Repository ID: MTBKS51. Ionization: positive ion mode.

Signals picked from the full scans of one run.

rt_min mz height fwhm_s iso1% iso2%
17.17 641.561 1.4e2 5 - -
17.17 611.509 1.1e2 4 - -
17.17 702.532 1.1e2 3 - -
17.17 354.302 9.8e1 7 - -
17.17 371.331 8.3e1 5 - -
17.17 659.503 8.0e1 6 - -
17.17 768.681 7.6e1 3 - -
17.17 533.357 6.6e1 10 - -
17.18 695.512 1.8e2 4 - -
17.18 498.399 1.7e2 26 - -
17.18 448.390 1.6e2 63 - -
17.18 645.606 1.6e2 5 - -
17.18 688.563 1.6e2 4 - -
17.18 680.484 1.3e2 4 - -
17.18 747.540 1.2e2 4 - -
17.18 653.553 1.2e2 5 - -
17.18 540.440 1.1e2 3 - -
17.18 639.662 1.1e2 13 - -
17.18 790.617 8.6e1 3 - -
17.18 402.300 7.2e1 23 - -
17.18 749.562 7.1e1 3 - -
17.18 736.539 7.0e1 5 - -
17.19 473.380 1.9e2 59 - -
17.19 449.386 1.8e2 71 - -
17.19 651.662 1.5e2 5 - -
17.19 627.551 1.4e2 5 - -
17.19 471.378 1.0e2 4 - -
17.19 667.687 8.7e1 4 - -
17.19 761.579 6.7e1 5 - -
17.19 798.630 5.7e1 5 - -
17.19 610.190 4.9e1 4 - -
17.20 699.615 1.4e2 7 - -
17.20 443.340 1.4e2 15 - -
17.20 732.516 9.4e1 5 - -
17.20 499.506 7.9e1 5 - -
17.20 367.312 7.6e1 3 - -
17.20 705.714 6.2e1 7 - -
17.21 690.682 1.8e2 9 - -
17.21 583.602 1.7e2 13 - -
17.21 474.404 1.6e2 25 - -
